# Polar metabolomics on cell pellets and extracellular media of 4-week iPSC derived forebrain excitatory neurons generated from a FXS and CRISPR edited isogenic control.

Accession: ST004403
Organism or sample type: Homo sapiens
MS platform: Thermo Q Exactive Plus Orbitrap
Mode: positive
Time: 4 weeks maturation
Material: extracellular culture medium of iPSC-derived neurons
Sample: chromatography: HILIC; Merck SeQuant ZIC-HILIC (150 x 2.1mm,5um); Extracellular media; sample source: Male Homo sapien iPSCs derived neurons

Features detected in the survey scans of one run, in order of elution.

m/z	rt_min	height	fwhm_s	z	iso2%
184.108	2.44	5.3e4	45	-	-
327.201	2.44	5.1e4	6	-	-
245.186	2.44	4.9e4	9	-	-
353.207	2.44	4.4e4	19	-	-
206.025	2.44	3.7e4	16	-	-
799.196	2.47	2.9e5	7	1	-
422.083	2.47	2.1e5	10	-	-
821.178	2.47	1.7e5	7	-	-
100.025	2.47	1.1e5	7	-	-
441.128	2.47	1.1e5	9	-	-
74.072	2.47	1.1e5	15	-	-
122.097	2.47	7.6e4	147	-	-
115.051	2.47	6.8e4	97	-	-
478.079	2.47	6.3e4	7	-	-
843.158	2.47	5.7e4	6	-	-
833.240	2.47	5.3e4	55	-	-
152.107	2.47	4.7e4	19	-	-
186.149	2.47	4.4e4	12	-	-
300.202	2.49	2.9e5	7	-	-
444.066	2.49	2.3e5	13	-	-
212.165	2.49	1.5e5	9	-	-
230.175	2.49	7.0e4	7	-	-
195.088	2.49	6.8e4	71	-	-
265.155	2.49	6.5e4	30	-	-
149.096	2.49	5.2e4	23	-	-
167.107	2.49	4.9e4	29	-	-
166.123	2.49	3.9e4	15	-	-
132.081	2.49	3.7e4	30	-	-
163.123	2.51	3.3e5	10	-	-
283.175	2.51	2.4e5	7	-	-
225.999	2.51	1.6e5	7	-	-
284.197	2.51	1.2e5	22	-	-
221.170	2.51	9.2e4	9	-	-
261.121	2.51	8.6e4	22	-	-
108.081	2.51	7.9e4	49	-	-
180.102	2.51	7.6e4	51	-	-
265.129	2.51	6.7e4	12	-	-
159.092	2.51	5.3e4	6	-	-
484.058	2.51	5.0e4	10	-	-
274.165	2.51	4.8e4	10	-	-
